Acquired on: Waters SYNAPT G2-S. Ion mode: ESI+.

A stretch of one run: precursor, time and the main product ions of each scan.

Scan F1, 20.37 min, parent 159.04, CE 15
78.99   100
97.61   94
105.00   49
111.12   43
112.42   67
129.03   61
131.01   46

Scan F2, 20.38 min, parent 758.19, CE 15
73.05   8
147.06   26
148.06   4
149.04   5
207.02   4
207.03   13
221.08   17
222.08   3
222.08   6
266.99   10
267.99   4
281.04   100
282.04   19
283.04   15
324.97   3
326.95   13
327.95   8
341.00   39
342.00   17
343.00   6
343.01   4
355.05   10
355.06   7
356.06   6
400.99   3
415.02   9
415.03   14
429.07   11
430.07   5
431.07   5
460.17   3
503.08   16
504.08   5
504.10   5
505.08   6
758.19   10

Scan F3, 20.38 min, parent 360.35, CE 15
91.05   9
91.12   2
92.06   3
92.33   4
119.08   1
121.03   2
150.10   2
152.11   3
164.12   2
165.12   2
175.00   2
230.84   3
235.05   2
268.29   18
268.30   11
269.29   5
270.30   1
276.14   2
277.14   4
279.12   1
295.36   5
303.05   2
326.95   2
360.18   2
360.32   1
360.35   100

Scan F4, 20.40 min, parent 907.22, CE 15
64.22   18
69.55   13
82.26   14
86.39   12
98.81   13
117.52   15
147.06   17
207.03   18
208.47   12
221.08   38
266.99   27
267.99   23
281.04   56
293.22   12
334.74   15
341.01   66
342.01   21
343.01   18
344.03   14
355.06   100
356.06   59
356.06   26
357.05   13
365.37   13
414.99   13
429.07   72
430.08   56
449.63   12
449.94   12
511.49   17
538.27   13
637.30   12
723.20   13
766.50   16
892.62   15
907.22   53

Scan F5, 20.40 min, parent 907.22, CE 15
135.11   11
147.06   17
207.03   29
208.03   18
221.08   23
222.08   17
223.08   12
266.99   10
266.99   13
267.99   15
281.04   42
282.04   26
339.21   10
341.01   100
342.00   11
342.01   16
344.01   10
355.06   98
356.06   29
384.13   11
400.97   10
402.97   12
415.03   18
429.07   70
429.08   27
430.07   35
431.07   27
432.07   25
476.12   21
479.66   11
489.04   10
536.82   14
552.44   14
694.12   11
907.21   17
907.22   32

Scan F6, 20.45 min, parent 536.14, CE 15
50.63   9
52.81   7
62.97   8
69.86   9
80.66   7
94.21   8
94.64   8
147.06   30
158.58   9
169.23   7
169.29   7
180.89   10
198.73   7
199.05   10
207.03   10
217.51   8
221.08   20
242.90   17
256.58   9
259.33   9
265.01   22
281.04   100
282.04   8
283.04   12
285.32   8
326.95   21
329.95   7
335.24   8
341.00   7
341.48   7
380.10   8
394.44   7
415.02   11
484.68   12
488.57   7
488.68   7

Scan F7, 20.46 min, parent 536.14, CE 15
73.05   9
118.13   6
147.06   32
149.04   10
207.03   13
208.02   4
245.17   4
249.98   4
265.01   4
265.02   9
281.04   100
281.44   5
282.04   24
283.04   26
283.05   5
283.24   4
299.05   8
306.23   6
321.49   9
326.95   15
326.96   5
327.96   26
341.00   22
342.01   8
343.00   6
370.35   4
394.24   6
409.15   6
415.02   13
416.02   10
433.32   4
465.28   4
502.35   7
504.08   9
504.10   6
527.98   10

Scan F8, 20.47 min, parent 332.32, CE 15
58.59   3
65.04   3
74.63   3
78.06   3
78.59   4
79.78   4
84.64   3
91.05   24
94.65   5
96.60   3
118.48   3
119.75   3
122.95   3
132.82   2
138.95   11
142.86   3
156.96   4
159.04   3
161.81   3
164.96   4
166.94   3
193.56   3
198.51   4
219.01   4
221.46   2
240.26   59
241.26   3
241.27   5
245.15   3
260.15   3
261.05   5
261.06   3
281.80   3
282.31   4
332.14   4
332.32   100

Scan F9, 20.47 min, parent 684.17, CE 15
73.05   10
147.06   20
149.04   4
149.06   6
207.02   7
207.03   37
209.02   5
221.08   37
222.08   10
223.06   6
223.07   4
266.99   29
267.00   5
267.99   8
281.04   28
282.05   4
324.98   9
325.98   6
341.01   100
342.01   34
343.00   16
343.01   9
355.06   39
355.06   10
356.06   26
357.05   5
357.06   4
379.08   4
400.97   8
401.96   8
402.97   10
416.02   6
429.07   52
430.07   26
431.07   21
684.17   27

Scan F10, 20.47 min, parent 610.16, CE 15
73.05   24
147.06   4
147.07   6
148.06   4
149.04   5
149.06   7
189.60   5
207.03   9
221.08   42
222.08   13
223.07   5
223.08   5
249.72   6
250.96   6
265.01   5
265.02   4
266.99   42
267.99   11
268.99   9
269.99   3
269.99   5
281.04   45
282.04   20
283.04   10
299.77   5
315.38   7
355.06   100
356.06   24
357.06   29
373.08   5
400.97   14
401.97   8
415.02   17
416.02   4
610.15   3
610.16   13

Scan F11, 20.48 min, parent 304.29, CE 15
54.06   25
58.07   6
65.04   5
91.05   24
138.95   6
141.03   10
156.96   6
171.18   5
175.28   6
186.18   7
192.58   9
207.02   8
212.23   66
213.23   8
213.58   5
219.17   11
265.01   10
285.14   8
304.29   100

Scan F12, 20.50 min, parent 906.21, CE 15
147.06   21
177.05   13
188.06   8
207.02   12
207.04   8
212.09   10
221.08   58
223.07   17
266.99   26
267.99   8
281.04   77
282.04   8
283.04   10
316.43   7
326.95   14
326.96   8
341.01   94
342.00   9
342.01   10
343.00   13
343.00   9
355.06   100
356.06   35
357.05   14
415.02   12
429.07   100
430.07   45
431.06   7
432.07   8
436.32   9
442.17   8
577.11   8
710.70   8
743.98   8
906.21   38
906.23   15

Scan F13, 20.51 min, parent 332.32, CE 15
91.05   17
92.06   2
117.00   4
138.95   5
156.96   3
162.98   3
164.96   3
168.34   2
185.00   2
190.98   5
194.97   2
201.00   6
206.04   3
219.01   5
220.99   2
240.26   51
241.27   10
261.05   5
261.05   2
310.39   3
332.32   100

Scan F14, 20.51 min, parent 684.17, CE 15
73.05   15
147.06   24
207.03   29
208.03   8
209.01   7
209.02   3
221.08   31
222.08   3
223.06   4
225.04   4
266.99   22
267.99   6
268.99   6
281.04   28
282.04   7
284.05   3
295.09   4
324.98   14
326.95   4
341.01   100
342.00   24
343.01   19
344.00   5
355.06   38
356.06   15
357.05   6
357.06   4
400.97   15
401.97   9
429.07   63
430.07   19
431.07   22
432.07   6
684.17   25

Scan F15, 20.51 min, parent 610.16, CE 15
73.05   9
74.05   4
147.06   18
149.04   4
221.08   44
221.51   3
222.08   6
222.08   4
223.07   5
250.95   3
252.96   5
265.01   5
266.98   9
266.99   49
267.99   4
268.99   8
281.04   45
282.04   11
283.04   10
285.00   8
326.95   5
355.06   100
356.06   44
357.06   15
400.96   8
400.97   19
401.97   8
415.02   8
416.02   6
416.03   4
610.16   19

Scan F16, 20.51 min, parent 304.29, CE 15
69.79   24
91.05   25
92.06   7
159.04   14
188.12   9
212.23   100
213.23   15
213.24   7
249.06   11
285.35   11
304.29   82
304.30   18

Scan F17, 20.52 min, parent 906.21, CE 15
147.06   32
149.04   5
161.05   5
207.03   5
207.03   8
218.94   5
221.08   44
222.08   19
223.08   8
255.22   6
265.01   5
266.99   6
266.99   29
267.34   5
277.93   6
281.04   61
282.04   26
295.09   7
295.29   6
299.05   6
326.96   5
341.01   45
342.00   18
343.01   18
343.74   6
355.06   100
356.05   21
357.05   25
400.97   14
429.07   58
430.07   38
431.07   13
503.09   9
504.09   8
663.59   8
906.22   40

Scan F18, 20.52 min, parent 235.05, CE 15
57.67   53
72.35   50
72.95   37
74.01   35
76.45   49
81.64   69
86.03   40
88.79   51
96.05   54
100.85   43
118.47   67
130.61   100
132.35   80
137.47   51
144.91   42
146.03   47
148.03   42
148.12   70
152.91   61
153.91   50
157.52   50
159.30   50
169.00   56
171.32   82
177.61   51
180.60   55
182.08   38
184.29   57
184.93   72
190.51   51
209.09   45
215.01   43
221.24   48
223.11   39
232.99   42
235.10   38

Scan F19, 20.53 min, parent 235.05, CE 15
64.91   64
121.02   19
138.95   22
149.00   36
156.08   100
156.96   31
157.96   34
162.90   34
191.41   69
194.25   34
212.51   78
214.55   23
219.18   37
221.89   21
233.03   19
235.05   42

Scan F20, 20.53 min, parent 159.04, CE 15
50.35   50
54.08   52
55.07   43
64.29   71
65.90   43
67.48   54
68.09   60
68.53   59
71.89   45
78.10   40
80.04   93
81.65   54
82.96   76
84.82   56
88.02   39
88.99   34
89.52   59
92.09   33
107.50   74
118.15   38
119.97   40
121.10   40
123.28   50
128.50   88
131.61   72
131.96   68
133.55   56
135.67   52
136.82   46
140.10   35
140.28   76
143.09   42
147.52   69
147.98   45
152.37   100
155.88   44

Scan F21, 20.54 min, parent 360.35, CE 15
51.30   2
87.60   2
91.05   16
91.12   3
118.36   2
135.01   3
157.54   6
164.11   5
165.13   4
166.96   3
182.27   4
196.98   3
214.86   4
230.99   3
248.94   3
258.55   4
268.29   74
269.30   10
276.98   3
279.13   7
280.11   3
282.62   2
283.25   5
287.12   3
297.97   3
306.77   4
307.30   3
309.86   3
312.14   3
326.14   3
360.35   100

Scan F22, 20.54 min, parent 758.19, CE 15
73.05   13
147.06   24
148.06   7
177.05   4
207.02   16
208.03   6
209.02   5
221.08   29
266.99   8
267.99   5
275.76   5
281.04   100
282.04   14
283.04   10
324.97   6
326.95   17
328.95   4
341.01   43
342.01   6
343.00   11
343.01   6
355.05   8
355.06   9
356.05   8
357.05   12
415.02   9
415.03   4
417.02   5
429.07   13
474.98   4
503.09   28
504.09   8
505.09   8
711.48   4
758.18   15
758.19   20

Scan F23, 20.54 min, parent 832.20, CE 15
73.05   7
133.01   7
147.06   10
177.05   6
207.03   7
221.08   40
222.07   6
222.08   11
266.99   20
266.99   18
267.99   6
268.99   14
281.04   77
282.04   19
283.04   19
291.29   5
300.60   8
326.95   21
341.01   20
341.56   8
342.00   10
355.06   100
356.05   8
356.06   19
356.07   5
357.05   22
357.06   9
400.97   12
401.97   7
415.02   8
429.07   10
430.07   5
460.93   6
538.54   5
815.18   5
832.20   35

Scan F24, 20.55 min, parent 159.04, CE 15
63.91   58
64.44   59
75.26   78
85.01   63
86.01   46
87.02   39
96.36   61
102.03   68
111.03   88
113.01   54
131.01   37
159.04   100

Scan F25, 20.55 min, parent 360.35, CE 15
91.05   14
91.13   5
92.06   5
92.83   6
102.09   7
119.08   7
138.10   5
143.12   3
204.98   5
224.98   3
229.11   3
249.89   5
254.24   5
268.29   72
268.48   4
269.30   11
333.65   4
338.22   5
347.20   3
352.70   4
360.18   10
360.35   100

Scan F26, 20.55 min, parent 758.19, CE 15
147.06   13
148.06   6
149.04   8
207.03   15
208.03   4
221.08   19
221.08   4
223.07   5
265.01   6
266.99   9
281.04   100
282.04   18
283.04   18
326.95   7
341.01   49
342.01   12
343.00   7
355.06   16
356.06   8
357.05   5
415.02   14
416.02   4
417.02   3
429.07   17
432.08   3
503.08   14
504.08   5
504.09   5
758.19   27

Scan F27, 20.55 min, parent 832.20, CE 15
73.05   8
147.06   7
207.02   18
221.08   43
222.08   5
222.08   7
266.99   15
266.99   24
281.04   83
282.04   15
283.04   6
284.04   7
287.48   6
326.95   12
328.96   4
341.00   8
341.00   24
341.01   7
350.50   4
355.06   100
356.06   43
357.04   4
357.06   16
400.97   6
402.97   5
415.02   18
416.02   4
429.06   6
429.08   4
431.07   5
447.15   4
449.66   5
489.04   15
504.08   6
602.13   4
832.20   29

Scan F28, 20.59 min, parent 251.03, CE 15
50.09   48
51.16   54
51.86   61
59.38   49
70.04   34
80.89   83
85.15   49
94.81   98
105.05   48
117.40   50
129.72   58
136.86   37
138.99   42
144.37   52
145.99   45
147.04   100
148.15   76
152.94   42
154.14   47
159.45   94
160.57   81
161.76   60
161.93   45
163.37   47
169.05   58
184.66   51
187.12   46
194.74   54
209.19   39
213.12   39
230.18   41
234.28   38
238.74   35
239.41   48
239.83   46
249.23   38

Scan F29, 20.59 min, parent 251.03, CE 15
57.82   22
60.94   39
122.95   20
130.00   23
138.95   71
144.45   35
172.58   54
190.98   22
195.34   24
197.60   29
221.08   20
226.53   33
234.58   100
245.45   24
247.18   24

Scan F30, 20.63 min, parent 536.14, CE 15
53.57   9
54.19   10
61.15   12
63.86   14
100.94   11
120.96   9
125.05   11
125.42   9
147.06   34
152.43   17
155.04   13
203.37   11
207.02   13
207.13   12
221.08   14
222.08   9
231.28   26
241.84   13
248.98   9
266.02   9
275.24   9
281.04   100
282.04   39
283.04   10
326.95   15
344.92   10
355.66   9
361.57   9
400.87   9
415.02   16
416.01   14
417.01   10
422.80   9
442.16   12
503.09   9
536.45   13

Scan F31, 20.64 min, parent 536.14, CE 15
74.05   11
120.44   6
147.06   42
147.07   14
149.04   7
177.05   5
199.92   7
207.03   7
221.08   17
222.08   5
222.08   11
224.06   8
224.42   5
248.98   8
265.00   7
265.02   7
281.04   100
282.04   33
283.04   11
326.95   8
326.96   22
327.95   5
341.01   23
415.02   26
416.02   8
422.99   8
425.09   6
468.56   5
497.54   7
503.08   5
503.09   6
503.23   5
504.09   13
507.24   5
519.11   6
522.93   8

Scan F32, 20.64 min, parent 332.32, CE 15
54.96   2
79.05   2
87.65   3
91.05   33
91.79   2
92.06   6
93.61   2
102.56   2
122.77   2
122.95   5
129.30   2
135.37   4
138.95   11
140.96   2
144.88   3
158.10   3
162.98   4
164.96   4
176.54   3
176.63   3
176.96   4
191.52   3
201.00   3
201.72   3
219.01   5
240.26   72
241.26   8
252.58   3
259.48   4
261.05   6
270.77   3
300.48   3
304.45   3
322.19   3
324.41   4
332.32   100

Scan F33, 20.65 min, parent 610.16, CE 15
73.05   17
147.06   22
148.06   3
198.63   5
213.94   7
215.71   4
221.08   52
222.08   28
223.07   7
248.98   4
250.96   8
265.01   9
266.99   80
267.99   25
268.99   6
278.21   4
281.04   66
282.04   11
283.04   4
326.96   8
339.02   4
355.06   100
356.06   66
356.75   4
357.06   32
358.06   6
366.55   4
384.94   7
400.97   25
401.97   9
402.97   13
415.03   4
466.42   3
539.50   4
570.71   6
610.16   29

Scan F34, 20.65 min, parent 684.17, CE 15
73.05   7
147.06   15
149.04   5
207.02   11
207.03   16
208.03   7
208.03   4
221.08   36
222.08   8
222.08   4
225.06   3
266.99   25
267.99   9
268.99   5
275.64   6
281.04   23
282.04   6
324.98   8
325.98   5
341.01   100
342.00   16
342.01   5
343.00   4
343.00   18
355.06   29
356.06   7
357.06   3
400.97   4
401.97   6
429.07   41
430.07   11
430.08   5
431.07   16
432.07   4
474.97   3
684.17   21

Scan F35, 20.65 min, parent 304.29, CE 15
58.07   8
62.99   11
91.05   100
92.06   8
136.18   34
156.96   9
163.49   12
172.67   44
212.23   63
213.23   9
213.24   6
222.18   8
237.02   8
259.42   13
265.01   19
266.87   31
304.29   80

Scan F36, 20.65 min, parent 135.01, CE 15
80.11   64
119.04   86
135.08   100

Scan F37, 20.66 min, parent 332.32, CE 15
79.05   2
91.05   25
92.06   8
117.00   3
138.95   7
157.03   2
157.88   3
159.05   4
189.00   2
190.97   2
201.00   4
203.01   2
219.01   5
240.26   65
241.26   8
332.32   100

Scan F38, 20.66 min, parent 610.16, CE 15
73.05   16
147.06   30
148.06   5
148.07   4
149.04   7
207.03   5
221.08   39
222.08   13
223.07   9
224.08   5
225.04   5
244.89   4
250.96   5
265.01   5
266.99   59
267.99   8
268.99   7
281.04   70
282.04   10
283.04   14
326.95   17
327.95   7
341.01   7
355.06   100
356.05   36
356.06   19
357.05   34
358.06   10
384.94   6
387.14   7
400.97   27
401.97   13
402.97   4
415.02   4
610.15   15
610.16   7

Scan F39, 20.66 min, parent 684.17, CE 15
73.05   14
147.06   16
149.04   9
207.03   44
208.02   7
209.02   5
221.08   31
222.08   10
266.99   47
268.99   7
271.77   11
281.04   30
282.04   17
324.97   10
325.98   7
341.01   100
342.01   42
343.00   13
343.02   5
355.06   29
356.05   16
356.06   7
357.05   16
359.01   5
384.94   5
400.97   16
400.97   7
401.97   7
401.97   6
429.07   60
430.07   39
431.07   12
609.76   5
614.36   6
684.16   14
684.17   20

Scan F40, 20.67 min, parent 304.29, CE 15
58.07   6
60.86   12
91.05   33
156.96   6
156.96   5
192.99   3
195.98   13
199.07   6
212.23   30
212.24   13
212.42   7
258.83   6
304.29   100
